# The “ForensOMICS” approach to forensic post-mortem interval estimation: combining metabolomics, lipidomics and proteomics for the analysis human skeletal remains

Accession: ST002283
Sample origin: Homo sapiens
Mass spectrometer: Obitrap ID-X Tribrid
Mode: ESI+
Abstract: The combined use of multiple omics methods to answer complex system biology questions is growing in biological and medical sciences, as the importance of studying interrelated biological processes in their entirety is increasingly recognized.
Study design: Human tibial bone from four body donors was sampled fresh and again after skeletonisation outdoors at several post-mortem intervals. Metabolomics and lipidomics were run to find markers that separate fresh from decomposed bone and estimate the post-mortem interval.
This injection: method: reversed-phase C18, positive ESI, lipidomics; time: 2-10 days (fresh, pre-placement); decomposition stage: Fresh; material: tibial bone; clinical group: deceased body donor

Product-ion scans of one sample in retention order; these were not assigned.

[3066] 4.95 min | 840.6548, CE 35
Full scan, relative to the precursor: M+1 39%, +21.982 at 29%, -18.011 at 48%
95.0854 | 2097; 126.9015 | 1968; 143.1489 | 2034; 195.0206 | 2611; 227.2009 | 10000; 420.2015 | 2757; 573.8029 | 3192; 605.7618 | 2953; 758.7987 | 3139; 821.4557 | 3222

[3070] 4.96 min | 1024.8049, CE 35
100.0468 | 4329; 114.9929 | 5449; 136.1695 | 5498; 155.9280 | 6313; 159.8043 | 6514; 173.0441 | 6919; 227.2682 | 5786; 461.9225 | 8237; 534.0280 | 7393; 775.7606 | 10000

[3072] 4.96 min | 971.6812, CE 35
97.8946 | 1241; 101.1097 | 1404; 108.9687 | 1528; 122.8544 | 1661; 225.2804 | 2874; 448.5021 | 3118; 602.0934 | 2622; 636.0739 | 2927; 829.9139 | 2830; 971.6669 | 10000

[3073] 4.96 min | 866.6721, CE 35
90.0328 | 2197; 95.9295 | 2357; 99.9180 | 2773; 115.0046 | 2843; 125.0225 | 3945; 133.0858 | 10000; 144.1704 | 3592; 203.8036 | 4678; 574.8372 | 4660; 748.9104 | 4943

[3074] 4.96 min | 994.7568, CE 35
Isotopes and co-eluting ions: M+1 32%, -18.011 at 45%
109.1012 | 5059; 178.2305 | 4480; 204.0334 | 4622; 293.2113 | 5923; 307.2115 | 4756; 308.2082 | 4578; 318.3754 | 4719; 836.7422 | 7114; 994.7557 | 10000

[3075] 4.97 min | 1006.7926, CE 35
122.1004 | 5483; 124.9556 | 4465; 135.1167 | 5840; 159.8377 | 6436; 160.9708 | 6182; 186.0906 | 7085; 288.1827 | 8174; 376.1562 | 8027; 524.7598 | 10000; 631.1230 | 7393; 644.2792 | 7891; 815.9217 | 8315

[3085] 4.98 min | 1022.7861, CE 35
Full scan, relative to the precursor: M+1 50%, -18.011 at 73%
103.0095 | 5347; 127.0867 | 7485; 162.8891 | 7207; 259.3213 | 8022; 261.2894 | 8135; 266.8809 | 8569; 801.2567 | 10000

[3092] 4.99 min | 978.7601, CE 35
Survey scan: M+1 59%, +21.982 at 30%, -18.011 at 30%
103.8593 | 4373; 105.0702 | 6558; 109.0973 | 5938; 109.1013 | 6519; 150.1101 | 6846; 226.9054 | 8276; 276.1445 | 7319; 609.3939 | 10000; 682.1360 | 7915; 830.8124 | 8657; 959.3119 | 8047

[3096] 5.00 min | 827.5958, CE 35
102.0677 | 649; 104.9245 | 654; 184.0734 | 6152; 209.2438 | 942; 252.9344 | 1042; 335.2181 | 1118; 662.7912 | 1252; 827.6004 | 10000

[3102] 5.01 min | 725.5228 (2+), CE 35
129.9443 | 661; 133.0860 | 4944; 134.0890 | 613; 173.4599 | 10000; 177.1123 | 2430; 178.4352 | 775; 196.2645 | 762; 217.5331 | 740; 222.1418 | 839; 225.4874 | 821; 229.3641 | 724; 237.6691 | 865; 239.5145 | 865; 304.0625 | 875; 362.7138 | 986; 379.7152 | 816; 481.2173 | 857; 526.4319 | 803; 554.0172 | 1136; 569.0279 | 911; 862.0268 | 845; 1214.8901 | 1007; 1298.1147 | 1013

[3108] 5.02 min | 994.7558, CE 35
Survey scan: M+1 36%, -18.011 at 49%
110.0164 | 5620; 133.0861 | 7998; 141.8507 | 7993; 144.0284 | 7363; 155.1043 | 7788; 157.9797 | 7534; 177.1113 | 8535; 293.2118 | 9717; 567.6196 | 9653; 801.9069 | 10000

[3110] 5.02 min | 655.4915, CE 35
82.0026 | 252; 105.1309 | 274; 109.8681 | 238; 124.1356 | 260; 147.9483 | 235; 322.0452 | 260; 481.1217 | 264; 508.0092 | 285; 632.4871 | 302; 655.4913 | 10000

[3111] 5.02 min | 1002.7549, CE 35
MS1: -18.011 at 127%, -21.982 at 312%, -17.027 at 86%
126.9543 | 5171; 165.8014 | 6108; 234.2564 | 7847; 301.8727 | 7798; 340.2081 | 9321; 367.1642 | 8657; 869.2543 | 10000

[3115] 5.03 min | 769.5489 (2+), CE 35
131.0704 | 1053; 133.0860 | 5923; 134.0895 | 1189; 154.1060 | 656; 169.4282 | 692; 173.4614 | 10000; 175.0970 | 721; 177.1123 | 5107; 177.6137 | 689; 199.1259 | 876; 206.0538 | 743; 221.1384 | 2230; 228.2233 | 712; 309.1909 | 1074; 335.6223 | 997; 371.4476 | 779; 387.2188 | 872; 403.3096 | 679; 449.0450 | 754; 504.6826 | 928; 566.7688 | 836; 642.2200 | 784; 769.5522 | 1447

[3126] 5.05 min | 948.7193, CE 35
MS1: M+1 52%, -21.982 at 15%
105.8843 | 3733; 117.0910 | 4536; 133.0861 | 10000; 164.1815 | 4690; 177.1121 | 7314; 246.0632 | 4973; 251.0434 | 6567; 354.7756 | 5322; 407.4192 | 6270; 414.0619 | 7236; 550.9141 | 5928; 885.0176 | 6533

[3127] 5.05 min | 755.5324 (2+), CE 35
133.0861 | 1888; 155.1507 | 933; 173.4546 | 3613; 173.4640 | 10000; 177.1125 | 1963; 193.4205 | 1013; 196.6424 | 1072; 258.5112 | 1200; 313.4835 | 1133; 354.2051 | 1335; 444.1869 | 1274; 619.3352 | 1313; 845.7533 | 1193; 1132.7703 | 1344; 1396.8707 | 1279

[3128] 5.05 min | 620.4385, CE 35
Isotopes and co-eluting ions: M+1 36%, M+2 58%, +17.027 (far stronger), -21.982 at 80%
77.0986 | 861; 89.0598 | 2554; 122.1030 | 852; 133.0860 | 2786; 177.1132 | 1367; 185.8643 | 784; 202.1796 | 766; 206.9344 | 829; 227.2014 | 1135; 256.7401 | 856; 277.2174 | 2139; 356.3662 | 935; 491.2867 | 1685; 542.9773 | 892; 600.3831 | 820; 603.4119 | 2773; 620.4424 | 10000

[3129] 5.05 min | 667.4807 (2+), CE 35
120.8201 | 800; 124.8260 | 874; 125.0813 | 1141; 125.1524 | 933; 126.2737 | 928; 131.1756 | 1034; 133.0860 | 5513; 143.7727 | 886; 147.3328 | 1342; 147.3430 | 1693; 147.3513 | 3521; 147.3621 | 3784; 147.3717 | 1752; 147.3815 | 1168; 147.6426 | 931; 150.9481 | 1003; 173.4598 | 10000; 174.1780 | 1210; 177.1124 | 1946; 181.4921 | 1071; 271.9265 | 1412; 339.2909 | 1647; 505.3893 | 3074; 516.4494 | 1324; 669.4512 | 2505; 1249.6028 | 1414

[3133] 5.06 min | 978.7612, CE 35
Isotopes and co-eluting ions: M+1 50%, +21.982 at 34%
105.0701 | 2612; 109.1012 | 4656; 119.0855 | 3584; 149.1328 | 3450; 151.0477 | 3545; 160.0063 | 3391; 193.0199 | 3977; 293.2124 | 10000; 594.6295 | 4456; 595.7139 | 4690; 613.4863 | 6348; 631.4910 | 9072; 643.4567 | 6836; 657.8195 | 4939; 816.8204 | 4658; 846.2812 | 4617

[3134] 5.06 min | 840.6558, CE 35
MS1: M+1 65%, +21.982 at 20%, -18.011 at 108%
114.9538 | 3142; 152.0446 | 4233; 180.0762 | 4075; 180.2008 | 4446; 227.2007 | 10000; 266.2148 | 3997; 634.2138 | 4758; 649.0120 | 4817; 805.6239 | 4673; 836.5361 | 5688; 840.6513 | 6440

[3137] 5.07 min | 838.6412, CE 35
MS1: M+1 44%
95.1300 | 2581; 109.1013 | 4639; 121.1015 | 5356; 134.1408 | 3931; 225.9364 | 4194; 227.1280 | 10000; 372.8702 | 5972; 509.3870 | 5742; 783.4771 | 5747; 835.6013 | 5132

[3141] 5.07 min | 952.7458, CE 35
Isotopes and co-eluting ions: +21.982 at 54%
95.0858 | 2808; 131.0711 | 3538; 158.9336 | 3594; 158.9991 | 3718; 293.2119 | 10000; 301.2130 | 4180; 327.0199 | 4731; 440.4688 | 5439; 491.3279 | 5737; 605.4796 | 6143; 705.1985 | 5039

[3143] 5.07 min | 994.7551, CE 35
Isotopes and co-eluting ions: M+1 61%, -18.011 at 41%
109.1013 | 5669; 133.0861 | 5200; 151.9361 | 5576; 160.8867 | 5327; 180.8911 | 5488; 195.2307 | 5293; 240.1765 | 5981; 293.2107 | 10000; 307.3011 | 7046; 429.6722 | 7422; 437.1205 | 6812; 531.4073 | 7373; 913.1488 | 7017

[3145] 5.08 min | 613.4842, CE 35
89.0596 | 8950; 122.8435 | 3093; 133.0859 | 8320; 221.1322 | 2830; 246.8539 | 3574; 249.0471 | 3325; 357.3262 | 3376; 382.0504 | 3730; 515.5960 | 3210; 613.4803 | 10000

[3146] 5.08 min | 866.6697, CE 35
98.0836 | 3352; 133.0860 | 10000; 149.1559 | 5946; 192.0328 | 5271; 257.8793 | 6450; 286.6896 | 6161; 312.8228 | 5960; 366.8865 | 6787; 400.9913 | 7830; 750.8159 | 8999; 821.9128 | 6798

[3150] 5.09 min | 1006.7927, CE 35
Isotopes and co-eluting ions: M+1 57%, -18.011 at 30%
109.1500 | 5352; 110.0550 | 4370; 112.8966 | 5454; 115.1021 | 4590; 133.1012 | 7070; 159.0595 | 6147; 186.0359 | 6851; 222.9312 | 7349; 229.9375 | 8257; 237.0567 | 8013; 294.8491 | 8057; 599.5054 | 10000; 660.6874 | 8281; 680.3412 | 8281; 743.2938 | 9316; 861.9882 | 8721

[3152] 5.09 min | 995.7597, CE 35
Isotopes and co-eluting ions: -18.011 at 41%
121.0193 | 5465; 139.0656 | 5982; 144.1856 | 6128; 152.1734 | 5755; 182.9497 | 7267; 345.8431 | 8890; 347.6917 | 9189; 350.2653 | 10000; 556.0433 | 8502; 559.1190 | 8574; 569.6324 | 9332; 766.1366 | 8132

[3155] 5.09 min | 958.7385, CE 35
99.8887 | 4265; 104.8996 | 4680; 137.9842 | 5924; 147.1821 | 5680; 150.0364 | 5549; 205.9373 | 7004; 214.9078 | 6927; 256.7221 | 8364; 304.1719 | 7971; 320.1334 | 10000; 558.4087 | 8167; 919.2523 | 7709

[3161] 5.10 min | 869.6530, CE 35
126.9673 | 5276; 150.9142 | 6769; 257.7236 | 6994; 288.1077 | 7945; 812.5547 | 10000

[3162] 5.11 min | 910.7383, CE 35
103.1191 | 5285; 109.1011 | 7301; 110.9296 | 6571; 133.0859 | 7644; 185.9677 | 7887; 199.8042 | 8180; 204.8340 | 9314; 225.1284 | 9878; 308.3799 | 9740; 334.9844 | 8888; 833.5553 | 10000

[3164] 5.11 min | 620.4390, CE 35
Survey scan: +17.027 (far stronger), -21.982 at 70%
83.0889 | 1083; 89.0598 | 3655; 121.0649 | 1240; 133.0859 | 3777; 170.9337 | 1072; 233.1905 | 1815; 277.2166 | 3513; 380.2213 | 1213; 491.2858 | 1119; 509.2615 | 1550; 535.0096 | 1057; 543.2021 | 1137; 603.4118 | 3938; 620.4421 | 10000

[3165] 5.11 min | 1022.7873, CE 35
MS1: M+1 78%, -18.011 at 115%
123.8993 | 5024; 134.1755 | 5923; 143.1461 | 6392; 170.1582 | 5747; 178.9532 | 6279; 215.9334 | 5518; 283.9129 | 7363; 356.0131 | 7568; 628.2845 | 8247; 852.3234 | 10000; 899.4205 | 9717

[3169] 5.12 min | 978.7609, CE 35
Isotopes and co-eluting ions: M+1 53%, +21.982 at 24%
103.9957 | 1674; 107.0858 | 3826; 112.0681 | 1904; 143.0915 | 2966; 145.1271 | 2435; 152.8272 | 2517; 194.9616 | 2627; 245.1996 | 2683; 277.2159 | 5908; 282.1276 | 2720; 293.2117 | 10000; 448.3495 | 3311; 452.8852 | 3306; 463.9344 | 3127; 529.3878 | 4226; 531.4011 | 3091; 631.4948 | 4980; 967.4312 | 3838

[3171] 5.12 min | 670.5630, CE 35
117.9931 | 6338; 139.9434 | 8081; 149.8710 | 6050; 152.0840 | 6035; 283.2639 | 10000; 295.2519 | 6177; 353.8582 | 6104; 355.0706 | 7646; 382.8173 | 7241; 573.0868 | 6440

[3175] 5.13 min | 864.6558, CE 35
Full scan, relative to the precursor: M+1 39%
120.0343 | 2061; 133.0861 | 10000; 133.1316 | 2074; 149.1511 | 2563; 152.8849 | 2559; 172.9576 | 2620; 177.1124 | 3264; 177.9877 | 2935; 352.0186 | 2820; 375.4492 | 2827; 456.9019 | 2996; 587.4174 | 2842; 611.8316 | 3223; 801.7806 | 3230

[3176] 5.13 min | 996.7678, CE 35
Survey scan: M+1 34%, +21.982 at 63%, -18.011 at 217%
100.1090 | 4919; 109.1012 | 5444; 126.9998 | 5596; 181.1897 | 7363; 204.9941 | 8521; 230.0067 | 7593; 242.8113 | 7920; 243.9247 | 9028; 262.2014 | 9419; 328.3191 | 7812; 402.9590 | 8394; 409.3042 | 10000; 443.3538 | 8013; 489.3852 | 8716; 848.6761 | 9966

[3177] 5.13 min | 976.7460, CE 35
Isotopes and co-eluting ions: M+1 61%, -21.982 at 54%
162.9850 | 5728; 275.1992 | 7158; 277.2168 | 7412; 331.9446 | 7227; 434.6522 | 7861; 542.1295 | 7700; 613.4857 | 10000; 784.6905 | 9717

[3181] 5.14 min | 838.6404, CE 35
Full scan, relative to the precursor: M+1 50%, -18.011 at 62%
95.0854 | 8228; 109.1012 | 6997; 115.1573 | 6040; 172.7886 | 7915; 246.2059 | 8691; 274.2307 | 9639; 404.7482 | 9175; 499.1129 | 10000; 584.9499 | 9834; 656.3175 | 9873

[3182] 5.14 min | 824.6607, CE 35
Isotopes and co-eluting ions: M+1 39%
88.9626 | 5088; 95.0858 | 6851; 97.9001 | 5371; 122.1193 | 5483; 164.0470 | 7319; 203.9349 | 7344; 719.6165 | 10000

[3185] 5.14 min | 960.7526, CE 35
126.0816 | 6812; 141.9449 | 6852; 222.7762 | 7531; 279.7127 | 8094; 351.1239 | 7648; 411.6970 | 9906; 510.6696 | 7992; 699.3238 | 10000

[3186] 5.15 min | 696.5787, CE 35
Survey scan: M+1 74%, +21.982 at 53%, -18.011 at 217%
89.0597 | 10000; 142.0641 | 7363; 182.2222 | 7944; 205.0508 | 7461; 273.8099 | 7534; 326.8643 | 8159; 339.2906 | 7856; 361.0079 | 8101; 489.8405 | 8110; 614.1538 | 7285

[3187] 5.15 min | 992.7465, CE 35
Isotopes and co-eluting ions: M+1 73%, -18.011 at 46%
105.0481 | 4282; 105.9546 | 4336; 107.9904 | 4204; 114.8507 | 4954; 118.9138 | 4526; 124.0874 | 4885; 135.1022 | 5796; 148.8092 | 5571; 156.1796 | 6519; 185.7919 | 6431; 267.1956 | 7471; 293.2111 | 10000; 399.0303 | 7539; 403.7291 | 8208

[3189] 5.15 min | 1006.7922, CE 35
104.1424 | 2196; 112.9277 | 2529; 121.8882 | 3584; 124.0385 | 2739; 149.1399 | 2769; 180.0697 | 3315; 249.2016 | 4014; 267.1258 | 4131; 286.9947 | 3955; 293.2121 | 4502; 337.7327 | 3972; 363.3423 | 4375; 631.4957 | 10000; 678.2327 | 4207; 692.3093 | 5176; 728.0886 | 4458

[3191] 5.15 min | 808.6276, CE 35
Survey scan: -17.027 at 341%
98.9201 | 3027; 98.9687 | 3489; 105.1180 | 3206; 109.9467 | 3618; 117.9293 | 4392; 133.0866 | 5889; 163.8179 | 5439; 793.6995 | 10000; 800.9644 | 6807

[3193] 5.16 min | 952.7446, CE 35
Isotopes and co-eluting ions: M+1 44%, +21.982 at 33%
105.0193 | 3298; 109.1015 | 3792; 121.1522 | 3633; 122.0658 | 3503; 135.9331 | 3989; 145.9794 | 4985; 183.7838 | 5850; 197.1469 | 4893; 246.1602 | 5249; 293.2122 | 5742; 301.9854 | 5703; 314.3308 | 5469; 371.0889 | 6436; 521.3456 | 10000; 529.8400 | 6064; 618.5886 | 6758

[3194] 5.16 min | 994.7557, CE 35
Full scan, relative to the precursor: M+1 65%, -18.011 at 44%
98.1008 | 3855; 127.0383 | 5273; 142.0478 | 5371; 172.1083 | 6221; 354.3303 | 6982; 461.2336 | 8340; 463.9537 | 8345; 920.1155 | 10000

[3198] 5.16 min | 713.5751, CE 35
89.0600 | 6587; 133.0870 | 5488; 142.0484 | 3093; 186.0973 | 3384; 227.8795 | 3845; 383.3348 | 10000; 391.0576 | 3621; 405.0368 | 3374; 421.4686 | 3689; 425.1430 | 3867

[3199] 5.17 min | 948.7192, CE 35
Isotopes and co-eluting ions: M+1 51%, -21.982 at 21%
95.0855 | 6260; 120.1264 | 5649; 133.0858 | 8081; 134.1604 | 6777; 147.1078 | 6367; 173.9285 | 6606; 200.1606 | 6401; 308.9362 | 7554; 309.0385 | 8618; 321.1091 | 8916; 359.0017 | 8931; 452.2707 | 8623; 613.0388 | 9800; 679.4500 | 8462; 690.3364 | 10000; 703.4118 | 8765; 762.2120 | 8057; 800.9437 | 8892; 816.2959 | 8560

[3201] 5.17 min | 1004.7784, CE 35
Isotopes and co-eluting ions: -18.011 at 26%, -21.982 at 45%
104.9505 | 3389; 142.1033 | 4636; 142.9666 | 4336; 154.9510 | 5200; 216.2540 | 5884; 255.0507 | 5757; 276.7225 | 6094; 277.2157 | 10000; 357.4224 | 5859; 430.7186 | 7388; 629.4767 | 6621; 721.0777 | 6201; 972.9485 | 6943

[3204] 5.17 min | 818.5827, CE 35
89.0598 | 10000; 122.1276 | 3730; 133.0859 | 5991; 136.0467 | 5278; 177.1127 | 5903; 251.0359 | 4426; 293.6850 | 5483; 475.9708 | 5830; 521.3490 | 7222; 521.3927 | 5781; 613.4834 | 8896; 630.0001 | 7783; 688.3564 | 4993

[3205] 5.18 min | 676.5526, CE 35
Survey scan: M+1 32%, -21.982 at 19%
86.0965 | 534; 89.0598 | 239; 124.9999 | 772; 133.1014 | 261; 184.0736 | 10000; 185.0771 | 1444; 219.1748 | 993; 259.7441 | 206; 275.1024 | 227; 277.2167 | 1102; 337.2750 | 435; 339.2905 | 367; 351.2545 | 742; 446.5284 | 203; 613.4844 | 3540; 676.5460 | 290
